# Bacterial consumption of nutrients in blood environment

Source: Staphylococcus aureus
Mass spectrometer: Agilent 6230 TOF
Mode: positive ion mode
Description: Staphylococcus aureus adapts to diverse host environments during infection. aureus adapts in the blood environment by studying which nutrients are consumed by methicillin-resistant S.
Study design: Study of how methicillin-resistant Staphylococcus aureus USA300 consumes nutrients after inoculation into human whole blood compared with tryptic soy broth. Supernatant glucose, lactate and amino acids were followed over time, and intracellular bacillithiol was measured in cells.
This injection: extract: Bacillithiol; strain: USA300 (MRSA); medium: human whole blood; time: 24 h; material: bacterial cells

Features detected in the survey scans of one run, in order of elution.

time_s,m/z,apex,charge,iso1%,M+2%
394,531.390,1.5e4,-,-,-
394,444.341,9.3e3,-,-,-
395,207.064,3.6e4,-,-,-
395,294.097,2.5e4,-,-,-
395,152.070,2.4e4,-,-,-
395,150.078,1.6e4,-,-,-
396,62.060,2.8e4,-,-,-
396,261.136,1.2e4,-,-,-
396,210.114,1.0e4,-,-,-
396,125.061,9.6e3,-,-,-
396,167.095,9.2e3,-,-,-
397,60.066,3.8e4,-,-,-
397,399.311,3.2e4,1,27,-
397,355.286,1.8e4,-,-,-
397,385.296,1.4e4,-,-,-
397,473.348,9.6e3,-,-,-
397,540.893,9.3e3,-,-,-
397,215.129,8.2e3,-,-,-
398,74.062,2.1e4,-,-,-
398,191.051,1.5e4,-,-,-
400,194.120,9.2e3,-,-,-
401,255.982,1.5e4,-,-,-
401,323.970,1.1e4,-,-,-
401,391.958,9.2e3,-,-,-
402,252.082,3.7e4,-,-,-
402,120.003,1.2e4,-,-,-
402,498.225,1.1e4,2,53,-
402,459.945,1.0e4,-,-,-
402,274.068,1.0e4,-,-,-
402,527.931,8.3e3,-,-,-
402,490.292,8.2e3,-,-,-
403,76.039,3.4e4,-,-,-
403,230.100,1.2e4,-,-,-
403,134.080,8.5e3,-,-,-
404,786.827,9.7e3,-,-,-
404,854.813,9.4e3,-,-,-
405,837.467,2.1e4,1,42,14
405,582.867,1.5e4,-,-,-
405,718.840,1.2e4,-,-,-
406,170.035,1.9e4,-,-,-
406,650.853,1.2e4,-,-,-
407,514.880,1.9e4,-,-,-
408,446.893,2.7e4,-,-,-
408,430.251,9.9e3,-,-,-
409,83.060,3.2e4,-,-,-
410,378.906,3.3e4,-,-,-
410,242.084,2.3e4,-,-,-
410,734.813,1.0e4,-,-,-
410,504.342,9.0e3,1,45,-
410,269.104,8.7e3,-,-,-
412,802.800,8.3e3,-,-,-
414,173.075,3.1e4,-,-,-
414,666.827,1.2e4,-,-,-
414,152.024,1.1e4,-,-,-
415,143.155,8.4e3,-,-,-
416,90.092,2.4e4,-,-,-
416,575.495,2.3e4,-,-,-
416,147.078,7.9e3,-,-,-
417,277.111,9.2e3,-,-,-
417,818.773,7.9e3,-,-,-
419,598.841,1.4e4,-,-,-
420,576.497,9.0e3,1,47,-
421,415.049,1.3e4,-,-,-
421,417.046,8.2e3,-,-,-
422,310.918,4.2e4,-,-,-
422,471.112,1.3e4,-,-,-
422,473.109,8.1e3,-,-,-
423,682.801,9.5e3,-,-,-
425,530.854,1.7e4,-,-,-
425,886.759,8.0e3,-,-,-
427,679.499,1.3e4,-,-,-
427,157.099,1.2e4,-,-,-
427,176.013,1.0e4,-,-,-
427,680.495,9.2e3,-,-,-
428,769.483,5.5e4,1,42,13
428,785.457,2.3e4,1,46,27
428,214.089,1.2e4,-,-,-
428,160.037,1.1e4,-,-,-
428,853.442,9.9e3,1,50,-
428,70.066,9.6e3,-,-,-
429,176.133,4.7e4,1,11,-
429,355.280,8.4e3,-,-,-
430,269.100,9.8e3,-,-,-
432,462.867,2.2e4,-,-,-
432,244.929,8.8e3,-,-,-
433,129.068,4.3e4,-,-,-
434,164.095,1.4e4,-,-,-
435,252.084,3.6e4,-,-,-
435,274.069,8.1e3,-,-,-
436,268.058,5.1e4,-,-,-
436,230.101,1.9e4,-,-,-
436,215.969,1.5e4,-,-,-
436,290.039,9.3e3,-,-,-
436,750.787,9.1e3,-,-,-
440,164.090,1.3e4,-,-,-
440,164.117,9.0e3,-,-,-
441,614.815,1.2e4,-,-,-
443,394.880,2.7e4,-,-,-
443,834.746,8.4e3,-,-,-
445,766.761,8.8e3,-,-,-
446,326.893,3.7e4,-,-,-
446,189.132,1.1e4,-,-,-
448,202.182,2.8e4,-,-,-
449,850.720,8.2e3,-,-,-
450,172.137,3.3e4,1,18,-
451,226.092,2.5e4,-,-,-
451,546.828,1.5e4,-,-,-
452,698.775,9.1e3,-,-,-
454,410.855,2.2e4,-,-,-
454,149.979,1.1e4,-,-,-
458,478.842,1.9e4,-,-,-
458,630.788,1.1e4,-,-,-
458,265.179,1.0e4,-,-,-
459,265.176,9.8e3,-,-,-
459,782.734,8.3e3,-,-,-
460,140.033,2.4e4,-,-,-
460,203.145,2.4e4,-,-,-
460,114.033,2.0e4,-,-,-
460,98.056,1.1e4,-,-,-
461,226.099,2.2e4,-,-,-
461,430.254,8.6e3,-,-,-
462,405.115,1.1e4,-,-,-
462,182.124,8.2e3,-,-,-
462,714.748,7.9e3,-,-,-
464,198.084,1.3e4,-,-,-
465,260.904,1.2e4,-,-,-
465,238.091,9.1e3,-,-,-
468,646.762,1.1e4,-,-,-
469,422.309,1.1e4,-,-,-
471,226.109,2.6e4,1,12,-
471,114.036,1.8e4,-,-,-
471,562.802,1.3e4,-,-,-
471,192.918,1.1e4,-,-,-
472,242.085,5.2e4,1,14,11
472,108.950,2.0e4,-,-,-
472,83.059,8.5e3,-,-,-
473,184.096,4.8e4,-,-,-
473,342.867,2.8e4,-,-,-
474,184.099,5.0e4,-,-,-
474,198.089,1.4e4,-,-,-
474,284.036,1.3e4,-,-,-
474,149.982,1.1e4,-,-,-
475,201.077,3.5e4,-,-,-
476,108.953,1.8e4,-,-,-
476,164.111,1.3e4,-,-,-
476,268.064,1.1e4,-,-,-
476,182.131,7.9e3,-,-,-
477,202.178,1.9e4,-,-,-
478,194.123,8.8e3,-,-,-
479,144.105,2.4e4,-,-,-
479,123.016,1.8e4,-,-,-
479,173.078,1.7e4,-,-,-
480,164.108,1.2e4,-,-,-
480,265.175,7.8e3,-,-,-
481,271.187,3.6e4,1,21,-
481,176.015,2.3e4,-,-,-
481,202.147,1.1e4,-,-,-
482,124.927,3.8e4,-,-,-
482,186.229,1.8e4,-,-,-
482,152.074,1.5e4,-,-,-
483,197.119,9.3e3,-,-,-
484,271.189,3.4e4,-,-,-
484,342.870,2.6e4,-,-,-
484,179.100,1.3e4,-,-,-
484,134.123,1.1e4,-,-,-
485,399.314,1.5e4,-,-,-
486,230.160,1.4e4,-,-,-
486,83.058,7.9e3,-,-,-
487,171.192,1.8e4,-,-,-
487,116.112,8.0e3,-,-,-
489,193.160,1.2e4,-,-,-
489,164.101,1.1e4,-,-,-
489,485.266,1.1e4,-,-,-
492,208.061,1.6e4,-,-,-
492,248.245,9.7e3,-,-,-
493,198.114,4.1e4,1,11,-
493,294.215,2.9e4,-,-,-
493,224.035,2.5e4,-,-,-
493,279.199,1.1e4,-,-,-
494,258.160,3.9e4,-,-,-
494,263.200,1.7e4,-,-,-
494,235.169,1.0e4,-,-,-
494,240.009,1.0e4,-,-,-
495,247.244,5.5e4,-,-,-
495,112.054,1.7e4,-,-,-
495,277.219,1.4e4,-,-,-
495,182.120,1.1e4,-,-,-
495,235.173,8.9e3,-,-,-
495,199.998,8.2e3,-,-,-
496,119.099,5.2e4,-,-,-
496,191.180,5.1e4,1,16,-
496,124.080,1.5e4,-,-,-
498,159.047,1.6e4,-,-,-
499,178.140,1.3e4,-,-,-
499,197.119,9.1e3,-,-,-
501,103.089,9.9e3,-,-,-
501,168.104,9.4e3,-,-,-
502,62.062,3.9e4,-,-,-
502,494.815,1.5e4,-,-,-
503,214.090,1.2e4,-,-,-
503,164.105,1.0e4,-,-,-
503,578.776,1.0e4,-,-,-
504,72.083,3.7e4,-,-,-
504,150.082,1.1e4,-,-,-
504,167.101,9.4e3,-,-,-
506,662.736,9.4e3,-,-,-
507,426.829,1.8e4,-,-,-
507,192.916,1.3e4,-,-,-
507,321.142,8.1e3,-,-,-
507,186.154,8.1e3,-,-,-
508,262.185,2.6e4,-,-,-
508,401.130,1.7e4,-,-,-
508,429.298,9.7e3,-,-,-
509,553.373,4.1e4,1,35,20
509,100.076,3.7e4,-,-,-
509,484.255,2.0e4,-,-,-
509,276.871,1.4e4,-,-,-
510,202.184,3.7e4,-,-,-
510,510.790,1.5e4,-,-,-
510,594.749,1.2e4,-,-,-
510,360.842,9.0e3,-,-,-
511,189.050,3.4e4,-,-,-
511,186.219,1.9e4,-,-,-
511,132.136,1.7e4,-,-,-
511,82.986,1.4e4,-,-,-
511,360.833,9.6e3,-,-,-
511,338.342,9.5e3,-,-,-
511,460.310,8.9e3,-,-,-
511,635.417,8.8e3,-,-,-
511,269.102,8.4e3,-,-,-
511,278.210,7.9e3,-,-,-
512,503.341,2.0e4,-,-,-
512,547.367,1.6e4,-,-,-
512,276.879,1.4e4,-,-,-
512,284.038,1.2e4,-,-,-
512,678.709,1.0e4,-,-,-
513,277.113,1.3e4,-,-,-
514,139.031,2.8e4,-,-,-
514,353.222,2.8e4,1,25,-
514,358.834,2.8e4,-,-,-
514,102.122,2.1e4,-,-,-
514,84.076,1.5e4,-,-,-
514,516.244,1.5e4,-,-,-
514,127.011,1.4e4,-,-,-
514,401.266,1.2e4,-,-,-
514,77.075,1.2e4,-,-,-
514,284.030,1.1e4,-,-,-
514,328.283,1.1e4,-,-,-
514,405.108,1.0e4,-,-,-
514,422.303,1.0e4,-,-,-
514,311.125,8.4e3,-,-,-
514,444.795,8.3e3,-,-,-
515,184.081,5.0e4,-,-,-
515,459.317,2.6e4,-,-,-
515,116.111,1.2e4,-,-,-
516,208.891,2.3e4,-,-,-
516,198.098,2.1e4,-,-,-
516,430.260,8.1e3,-,-,-
518,528.761,9.0e3,-,-,-
519,163.957,1.6e4,-,-,-
519,397.258,1.6e4,-,-,-
520,172.139,3.2e4,1,18,-
520,226.092,3.0e4,1,17,-
520,358.843,2.8e4,-,-,-
520,238.093,1.5e4,-,-,-
520,204.135,7.9e3,-,-,-
520,762.669,7.9e3,-,-,-
521,203.153,1.4e4,-,-,-
521,376.815,8.9e3,-,-,-
521,170.064,8.8e3,-,-,-
523,444.803,8.9e3,-,-,-
524,176.017,2.4e4,-,-,-
524,442.804,2.2e4,-,-,-
524,430.254,8.0e3,-,-,-
525,591.392,1.2e4,1,44,-
528,292.854,2.0e4,-,-,-
528,299.146,9.8e3,-,-,-
529,112.055,2.2e4,-,-,-
529,58.068,8.8e3,-,-,-
530,323.973,1.1e4,-,-,-
531,277.220,3.1e4,-,-,-
531,263.203,2.7e4,1,23,-
531,181.103,2.5e4,-,-,-
531,198.108,1.9e4,-,-,-
531,224.037,1.6e4,-,-,-
531,489.323,9.4e3,-,-,-
531,357.091,8.9e3,-,-,-
532,346.241,2.8e4,-,-,-
532,240.011,2.4e4,-,-,-
532,235.172,2.0e4,1,19,-
532,176.146,1.1e4,-,-,-
534,358.242,3.2e4,1,27,-
534,248.247,1.5e4,-,-,-
534,120.101,9.4e3,-,-,-
535,279.197,8.9e3,-,-,-
536,178.139,1.2e4,-,-,-
536,460.776,8.2e3,-,-,-
537,694.683,1.1e4,-,-,-
537,430.259,8.5e3,-,-,-
538,542.737,1.2e4,-,-,-
539,460.317,8.5e3,-,-,-
540,267.118,4.9e4,1,16,-
540,203.147,1.9e4,-,-,-
540,458.778,1.7e4,-,-,-
541,374.808,2.3e4,-,-,-
541,503.335,1.9e4,-,-,-
541,610.723,1.4e4,-,-,-
541,163.948,1.3e4,-,-,-
541,460.769,8.0e3,-,-,-
542,485.269,1.0e4,-,-,-
543,267.109,5.1e4,1,18,-
543,262.179,1.4e4,-,-,-
543,489.317,9.2e3,-,-,-
543,444.795,8.7e3,-,-,-
543,180.964,8.1e3,-,-,-
543,778.641,7.8e3,-,-,-
544,374.817,2.5e4,-,-,-
545,180.973,8.2e3,-,-,-
546,122.014,1.8e4,-,-,-
546,526.763,1.8e4,-,-,-
549,179.093,1.3e4,-,-,-
549,276.871,1.2e4,-,-,-
549,445.293,1.1e4,1,36,-
549,363.073,9.4e3,-,-,-
549,376.807,8.4e3,-,-,-
549,460.311,8.4e3,-,-,-
550,526.769,1.7e4,-,-,-
550,445.301,1.1e4,-,-,-
550,281.122,1.0e4,-,-,-
551,368.240,2.7e4,-,-,-
551,547.361,1.4e4,-,-,-
551,263.145,8.4e3,-,-,-
552,280.127,1.4e4,-,-,-
553,164.123,1.9e4,-,-,-
554,284.029,2.7e4,-,-,-
554,442.796,2.2e4,-,-,-
554,140.991,9.6e3,-,-,-
554,365.161,9.1e3,-,-,-
554,417.278,8.1e3,-,-,-
555,284.039,2.8e4,-,-,-
555,363.082,1.0e4,-,-,-
555,417.286,8.7e3,-,-,-
556,170.065,1.8e4,-,-,-
556,277.115,1.5e4,-,-,-
556,203.154,1.4e4,-,-,-
556,401.275,1.3e4,-,-,-
556,429.306,1.0e4,-,-,-
556,100.011,8.8e3,-,-,-
557,184.081,3.6e4,-,-,-
557,353.222,3.5e4,-,-,-
557,170.055,1.7e4,-,-,-
557,203.144,1.3e4,-,-,-
558,184.092,3.6e4,-,-,-
558,416.285,2.4e4,-,-,-
558,141.001,9.5e3,-,-,-
558,517.262,8.5e3,-,-,-
558,385.281,8.4e3,-,-,-
558,203.078,8.2e3,-,-,-
559,397.255,4.3e4,1,22,-
559,429.299,9.5e3,-,-,-
560,397.263,4.2e4,1,23,-
560,372.262,1.1e4,-,-,-
560,141.035,7.8e3,-,-,-
562,492.803,3.6e4,-,-,-
562,534.285,2.8e4,2,40,-
562,233.078,1.8e4,-,-,-
562,202.141,1.7e4,-,-,-
562,575.263,1.6e4,2,59,-
562,825.219,1.2e4,-,-,-
562,358.979,9.7e3,-,-,-
562,473.325,9.5e3,-,-,-
562,133.130,8.3e3,-,-,-
563,202.151,1.8e4,-,-,-
563,567.284,1.6e4,2,64,-
563,196.083,1.3e4,-,-,-
563,472.331,1.2e4,2,62,-
563,946.630,8.9e3,-,-,-
564,483.322,5.1e4,2,54,-
564,415.050,3.3e4,-,-,-
564,525.303,2.5e4,2,55,-
564,575.270,1.5e4,2,63,-
564,473.335,1.0e4,-,-,-
564,358.987,9.0e3,-,-,-
565,483.314,4.8e4,2,55,-
565,533.783,3.8e4,1,30,-
565,471.106,3.0e4,-,-,-
565,525.295,2.3e4,2,65,-
565,489.211,1.4e4,-,-,-
565,493.302,1.2e4,-,-,-
565,472.323,1.1e4,2,61,-
565,534.783,1.1e4,-,-,-
565,321.135,9.7e3,-,-,-
565,567.777,8.6e3,2,71,-
566,471.113,2.9e4,1,28,68
566,927.660,1.2e4,-,-,-
566,576.271,8.5e3,-,-,-
567,131.122,3.7e4,-,-,-
567,155.132,1.3e4,-,-,-
567,357.249,7.9e3,-,-,-
568,294.206,2.4e4,-,-,-
